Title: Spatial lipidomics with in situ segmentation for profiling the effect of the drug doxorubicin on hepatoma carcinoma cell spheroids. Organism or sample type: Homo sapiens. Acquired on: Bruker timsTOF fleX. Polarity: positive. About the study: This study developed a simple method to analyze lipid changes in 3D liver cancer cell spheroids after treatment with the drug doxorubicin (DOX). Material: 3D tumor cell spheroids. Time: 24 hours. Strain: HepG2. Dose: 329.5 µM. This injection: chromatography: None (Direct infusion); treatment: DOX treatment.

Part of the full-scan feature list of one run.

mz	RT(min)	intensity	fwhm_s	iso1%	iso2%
758.560	12.54	4.8e3	1	47	-
395.111	12.56	5.0e3	1	15	5
184.070	12.56	1.7e4	1	-	-
273.036	12.56	1.7e4	0	17	3
184.070	12.57	2.1e4	1	7	-
760.575	12.57	1.1e4	1	48	-
361.967	12.57	9.4e3	0	32	-
732.544	12.57	8.7e3	1	43	22
786.591	12.57	6.1e3	1	52	25
758.560	12.57	5.7e3	1	48	-
433.233	12.57	4.8e3	0	33	-
247.084	12.57	4.5e3	0	17	-
239.103	12.57	5.6e3	1	10	-
261.084	12.58	4.4e3	1	-	-
527.151	12.58	9.0e3	2	19	6
395.111	12.58	8.7e3	1	14	-
501.115	12.58	4.2e3	1	25	-
381.074	12.58	4.0e3	1	-	-
395.111	12.61	7.3e3	1	18	6
527.152	12.61	6.8e3	1	24	-
203.049	12.61	6.0e3	0	-	-
501.115	12.61	4.6e3	1	-	-
273.036	12.62	1.0e4	1	-	-
786.591	12.62	1.2e4	1	47	-
758.560	12.62	1.0e4	2	43	-
808.573	12.62	6.5e3	1	47	-
780.542	12.62	4.6e3	1	46	-
760.575	12.63	1.9e4	1	42	13
732.545	12.63	1.6e4	1	48	22
706.529	12.63	6.6e3	1	-	-
782.557	12.66	1.1e4	2	45	-
754.526	12.66	7.6e3	2	42	-
788.604	12.66	3.8e3	1	44	15
457.014	12.66	4.4e3	1	-	-
395.111	12.67	5.8e3	1	13	-
273.036	12.68	9.9e3	1	18	-
496.716	12.68	5.5e3	1	-	-
382.820	12.68	5.1e3	1	-	-
395.111	12.70	4.3e3	1	-	-
732.544	12.71	9.3e3	1	41	-
758.560	12.71	5.7e3	1	45	-
184.070	12.71	2.1e4	1	7	-
361.967	12.71	8.6e3	1	32	7
786.591	12.71	6.1e3	1	52	-
761.578	12.71	4.8e3	1	-	-
203.049	12.72	4.2e3	1	7	-
395.111	12.72	9.9e3	1	16	-
527.152	12.72	8.7e3	1	18	-
381.074	12.72	4.6e3	1	-	-
299.072	12.72	3.8e3	1	-	-
273.036	12.72	1.4e4	1	-	-
239.103	12.72	4.7e3	1	12	-
361.967	12.72	5.1e3	1	37	-
501.115	12.72	4.1e3	1	23	7
261.084	12.73	4.8e3	1	-	-
760.575	12.76	1.7e4	1	-	-
786.591	12.76	1.4e4	1	51	-
758.560	12.76	1.2e4	1	44	-
733.548	12.76	6.3e3	1	-	-
273.035	12.76	1.5e4	1	14	-
361.967	12.76	4.8e3	1	33	-
732.544	12.78	1.4e4	1	-	-
395.111	12.79	6.8e3	1	13	-
788.605	12.80	5.4e3	0	40	12
754.526	12.80	9.8e3	1	45	-
761.579	12.80	8.3e3	2	29	9
706.529	12.80	5.6e3	2	50	-
810.587	12.80	4.0e3	1	49	25
395.111	12.80	5.5e3	2	-	-
728.511	12.80	3.7e3	1	-	-
273.036	12.80	1.0e4	1	-	-
273.036	12.82	1.5e4	0	18	3
760.575	12.82	1.4e4	1	46	13
782.557	12.82	1.3e4	1	46	-
732.545	12.82	9.9e3	1	45	-
786.591	12.82	8.6e3	1	52	29
808.573	12.82	8.3e3	1	48	-
758.560	12.82	6.7e3	1	47	-
780.542	12.82	5.3e3	0	38	-
760.576	12.85	1.1e4	1	-	-
361.967	12.85	9.2e3	1	39	9
786.591	12.85	6.3e3	1	47	-
245.041	12.85	4.7e3	0	-	-
344.965	12.85	4.1e3	1	18	-
273.036	12.86	1.3e4	1	15	-
184.070	12.86	8.4e3	2	-	-
760.576	12.86	4.2e3	2	44	-
732.545	12.86	4.2e3	1	37	-
239.103	12.86	3.9e3	1	10	-
395.111	12.86	7.3e3	1	17	5
367.106	12.86	6.1e3	1	12	-
203.050	12.87	4.0e3	1	-	-
361.968	12.87	5.3e3	1	31	7
527.152	12.89	1.1e4	1	18	-
501.115	12.89	6.8e3	1	23	7
203.049	12.89	6.7e3	0	8	-
261.084	12.89	4.4e3	1	11	-
363.085	12.89	4.3e3	0	18	-
381.075	12.89	4.2e3	2	17	-
786.591	12.90	9.2e3	1	-	-
